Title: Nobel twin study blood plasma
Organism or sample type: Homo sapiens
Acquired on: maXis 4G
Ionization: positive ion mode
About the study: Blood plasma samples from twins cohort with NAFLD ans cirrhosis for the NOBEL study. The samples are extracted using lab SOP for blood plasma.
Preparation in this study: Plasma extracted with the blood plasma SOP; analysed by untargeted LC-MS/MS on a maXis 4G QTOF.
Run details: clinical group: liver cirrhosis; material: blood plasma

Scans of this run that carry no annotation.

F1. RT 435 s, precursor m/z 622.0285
Top, > 50 %: m/z 622.0291
High, 15–50 %: m/z 363.2909 / 540.0061
Mid, 4–15 %: m/z 81.0704 / 155.0100 / 208.9689 / 227.9298 / 269.9379 / 283.0175 / 289.2510 / 317.0666 / 351.9630 / 364.2942 / 391.9799 / 415.9740 / 443.2715 / 477.9842 / 620.2800

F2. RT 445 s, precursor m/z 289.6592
Top, > 50 %: m/z 184.0714 / 240.1008
High, 15–50 %: m/z 86.0987 / 105.1099 / 123.9747 / 132.0493 / 136.9723 / 165.9761 / 173.9541 / 185.0153 / 207.0926 / 212.1317 / 217.0294 / 232.0972 / 241.1007 / 255.1350 / 280.1383 / 285.2572

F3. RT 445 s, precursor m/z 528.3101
Top, > 50 %: m/z 184.0743 / 387.2880 / 528.3127
High, 15–50 %: m/z 86.0950 / 104.1064 / 173.0228 / 186.0779 / 388.2833 / 510.3028 / 511.3073 / 525.3683
Mid, 4–15 %: m/z 145.1006 / 147.1184 / 185.0827 / 356.2974 / 402.1559 / 485.2650 / 525.3269

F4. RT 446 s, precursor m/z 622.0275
Top, > 50 %: m/z 622.0305
Mid, 4–15 %: m/z 283.0228 / 287.9371 / 291.9381 / 339.2891 / 352.9374 / 441.2404 / 455.9873 / 558.0196 / 620.3852
Low, ≤ 4 %: m/z 243.9467 / 267.9401 / 269.8951 / 275.2019 / 349.9643 / 477.9908 / 553.3347 / 608.3574

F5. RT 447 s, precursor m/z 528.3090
Top, > 50 %: m/z 528.3115
High, 15–50 %: m/z 83.0853 / 86.0982 / 111.0813 / 167.9817 / 185.0759 / 185.0916 / 245.0771 / 318.0491 / 364.1841 / 380.2154 / 387.2820 / 414.0619 / 493.2729 / 503.7924 / 510.2911 / 511.3016 / 525.2878

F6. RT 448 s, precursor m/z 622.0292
Top, > 50 %: m/z 622.0291
High, 15–50 %: m/z 540.0016
Mid, 4–15 %: m/z 184.0671 / 283.0231 / 339.2920 / 340.2929 / 363.2908 / 441.2384 / 477.9852 / 498.9831 / 542.3162
Low, ≤ 4 %: m/z 152.0763 / 206.9732 / 244.9307 / 269.9304 / 289.9401 / 290.0085 / 290.9303

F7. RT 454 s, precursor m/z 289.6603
Top, > 50 %: m/z 184.0725 / 240.1010
High, 15–50 %: m/z 81.0708 / 125.0035 / 185.0734 / 186.0726 / 206.9207 / 213.9118 / 214.9441 / 215.9398 / 224.0000 / 237.9916 / 238.9558 / 256.0012 / 262.1456 / 265.1426 / 267.8771 / 278.1690

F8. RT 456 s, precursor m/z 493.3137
Top, > 50 %: m/z 493.3137
High, 15–50 %: m/z 184.0726
Mid, 4–15 %: m/z 104.1067
Low, ≤ 4 %: m/z 85.1020 / 124.9976 / 140.0709 / 155.0653 / 166.0613 / 191.0336 / 200.1021 / 215.1807 / 259.1160 / 287.1531 / 313.2752 / 391.9997 / 421.2169 / 490.3654 / 491.3422

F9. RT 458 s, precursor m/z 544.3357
Top, > 50 %: m/z 104.1070 / 184.0734 / 485.2676 / 544.3423
High, 15–50 %: m/z 105.1105 / 146.9818 / 486.2650 / 498.4922
Mid, 4–15 %: m/z 86.0938 / 153.0839 / 155.1463 / 339.2943 / 395.4777 / 425.3044 / 429.3401 / 507.4946 / 509.9892 / 541.3126

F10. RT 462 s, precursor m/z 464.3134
Top, > 50 %: m/z 292.2991 / 464.3166
High, 15–50 %: m/z 310.3076 / 446.3032
Mid, 4–15 %: m/z 116.0615 / 121.0997 / 123.0776 / 123.1186 / 135.1206 / 142.0284 / 173.0171 / 279.2303 / 291.2265 / 293.3055 / 332.2736 / 390.2827 / 408.6917 / 447.3456

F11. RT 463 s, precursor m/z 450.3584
Top, > 50 %: m/z 450.3566
Mid, 4–15 %: m/z 85.0299 / 119.0839 / 120.0864 / 129.0711 / 137.1324 / 138.9875 / 165.9715 / 171.1149 / 172.9663 / 205.1260 / 255.1476 / 256.2049 / 273.2107 / 275.2279 / 355.2182 / 403.8934 / 448.3117

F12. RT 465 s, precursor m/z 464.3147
Top, > 50 %: m/z 289.1383 / 355.6832 / 361.8947 / 405.3307 / 407.2204 / 464.3212
High, 15–50 %: m/z 99.0794 / 105.1089 / 154.0976 / 163.0387 / 181.0228 / 228.0952 / 242.1498 / 282.1493 / 310.3103 / 360.9283 / 421.2143 / 462.3190

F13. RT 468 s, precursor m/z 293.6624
Top, > 50 %: m/z 112.9899 / 124.9965 / 131.0008 / 154.9405 / 162.9455 / 184.0724 / 240.0960
High, 15–50 %: m/z 83.0823 / 95.0859 / 104.1065 / 147.1175 / 166.9459 / 167.0441 / 190.9846 / 195.0778 / 226.0134 / 250.1671 / 291.2719

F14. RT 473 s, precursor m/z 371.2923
Top, > 50 %: m/z 135.0800 / 135.1039 / 138.1345 / 147.1167 / 209.1624 / 213.9190 / 293.2451 / 319.2404
High, 15–50 %: m/z 82.0765 / 85.0651 / 109.1038 / 121.1001 / 159.1173 / 189.1723 / 201.1322 / 345.9961 / 353.3331 / 354.2544

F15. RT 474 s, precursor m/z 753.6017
Top, > 50 %: m/z 184.0731
High, 15–50 %: m/z 359.2939
Mid, 4–15 %: m/z 124.9969 / 163.1506 / 185.0773 / 195.1382 / 360.2975 / 611.5527
Low, ≤ 4 %: m/z 95.0869 / 120.0810 / 147.9544 / 149.1308 / 177.1638 / 205.1926 / 229.1065 / 381.2484 / 723.6020 / 751.5704

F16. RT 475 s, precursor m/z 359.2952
Top, > 50 %: m/z 195.1354 / 359.2909
High, 15–50 %: m/z 81.0713 / 95.0843 / 123.1174 / 136.1221 / 149.1329 / 161.1326 / 163.1485 / 168.1106 / 175.1404 / 181.1210 / 205.1582 / 267.2705 / 287.1433 / 293.1785 / 301.1423 / 341.2847

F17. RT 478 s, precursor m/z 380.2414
Top, > 50 %: m/z 380.2363
High, 15–50 %: m/z 277.9728 / 328.2478 / 378.2301
Mid, 4–15 %: m/z 84.0897 / 121.0673 / 138.1366 / 191.0452 / 194.1134 / 232.9971 / 247.0707 / 256.9724 / 260.0999 / 337.1985 / 338.7973 / 342.2361 / 361.1840 / 365.2725

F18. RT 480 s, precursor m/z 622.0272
Top, > 50 %: m/z 622.0276
High, 15–50 %: m/z 619.3092
Mid, 4–15 %: m/z 104.1066 / 162.9630 / 168.0016 / 184.0716 / 212.9145 / 225.9524 / 240.0984 / 247.9318 / 287.9471 / 333.9533 / 394.9684 / 475.9926 / 477.9915 / 499.3582 / 540.0062 / 620.3231

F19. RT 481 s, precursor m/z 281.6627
Top, > 50 %: m/z 184.0724 / 240.1003
High, 15–50 %: m/z 98.9804 / 118.9193 / 124.9979 / 241.1036
Mid, 4–15 %: m/z 77.9198 / 81.0704 / 86.0935 / 111.1162 / 119.0833 / 137.0259 / 150.0286 / 180.0489 / 180.9512 / 181.0266 / 200.1031 / 201.1082

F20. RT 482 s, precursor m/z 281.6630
Top, > 50 %: m/z 184.0749 / 240.0997
High, 15–50 %: m/z 85.0982 / 86.0932 / 124.9996 / 162.9461 / 166.0626 / 181.0279 / 216.9748 / 228.9799 / 271.1615
Mid, 4–15 %: m/z 125.0980 / 140.9202 / 151.1193 / 165.0880 / 172.9525 / 186.1571 / 247.2576

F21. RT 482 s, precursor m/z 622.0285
Top, > 50 %: m/z 622.0305
Mid, 4–15 %: m/z 184.0694 / 186.9657 / 212.9124 / 248.9173 / 269.9357 / 331.9505 / 413.9657 / 540.0162 / 543.3427 / 558.0140 / 619.2994 / 620.2960
Low, ≤ 4 %: m/z 123.1174 / 162.9632 / 245.9335 / 525.3782 / 562.3156

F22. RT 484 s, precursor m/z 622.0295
Top, > 50 %: m/z 622.0305
Mid, 4–15 %: m/z 184.0710 / 212.9180 / 254.1404 / 287.9454 / 290.9381 / 309.1234 / 323.1414 / 329.9502 / 393.9656 / 475.9901 / 477.9906 / 540.0064 / 558.0158 / 620.3791
Low, ≤ 4 %: m/z 274.9323 / 289.9411 / 457.9845

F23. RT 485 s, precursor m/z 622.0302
Top, > 50 %: m/z 622.0281
High, 15–50 %: m/z 184.0729
Mid, 4–15 %: m/z 244.9877 / 245.9404 / 287.9460 / 333.9492 / 393.9655 / 475.9957 / 477.9861 / 540.0081 / 558.0206 / 619.3286
Low, ≤ 4 %: m/z 247.9357 / 248.9821 / 255.0997 / 322.2192 / 459.1639 / 620.2529

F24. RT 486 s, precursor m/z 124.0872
Top, > 50 %: m/z 124.0851
Mid, 4–15 %: m/z 94.8801
Low, ≤ 4 %: m/z 113.9625

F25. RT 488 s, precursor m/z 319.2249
Top, > 50 %: m/z 319.2260
Mid, 4–15 %: m/z 115.0749 / 132.9871 / 136.9227 / 193.1671 / 204.0705 / 210.9659 / 231.0398 / 232.2020 / 240.1553 / 245.1340 / 254.1195 / 293.1586 / 298.1265 / 299.1439 / 303.1589 / 317.2256 / 317.2822

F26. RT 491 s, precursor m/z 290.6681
Top, > 50 %: m/z 112.9886 / 124.9975 / 184.0732 / 244.1393
High, 15–50 %: m/z 87.1044 / 95.0892 / 104.1056 / 131.0007 / 172.9121 / 196.9304 / 197.1557 / 204.9232 / 235.1745 / 239.9886 / 240.0901 / 259.1741 / 265.1095 / 274.0346

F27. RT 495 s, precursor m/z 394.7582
Top, > 50 %: m/z 291.1667 / 300.1624 / 308.6805 / 311.1783 / 335.1754
High, 15–50 %: m/z 161.1313 / 169.1057 / 184.0716 / 200.1466 / 241.1591 / 255.2221 / 260.0116 / 263.1223 / 299.6716 / 318.1792 / 379.3269 / 384.2671 / 392.6814

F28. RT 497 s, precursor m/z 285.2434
Top, > 50 %: m/z 285.2475
High, 15–50 %: m/z 119.0165 / 167.1042 / 265.2635 / 283.2617
Mid, 4–15 %: m/z 84.0895 / 95.0837 / 171.0694 / 187.0273 / 201.1931 / 208.1191 / 212.9229 / 234.1159 / 244.1491 / 247.2426 / 249.2143 / 266.2556 / 268.2209

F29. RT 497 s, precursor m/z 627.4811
Top, > 50 %: m/z 325.2344
High, 15–50 %: m/z 326.2385 / 593.2394 / 625.3193
Mid, 4–15 %: m/z 86.0969 / 104.1087 / 162.9516 / 191.1409 / 193.0325 / 209.1159 / 269.1411 / 303.2024 / 349.9871 / 414.2938 / 446.2224 / 477.2831 / 507.2756 / 546.3634

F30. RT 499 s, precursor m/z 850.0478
Top, > 50 %: m/z 808.0033
High, 15–50 %: m/z 546.3528 / 809.0184
Mid, 4–15 %: m/z 155.0029 / 184.0668 / 245.9410 / 246.9194 / 305.1305 / 409.2339 / 425.6880 / 433.2265 / 464.2351 / 504.3430 / 524.6830 / 543.2177 / 547.3678 / 804.9427 / 848.4908
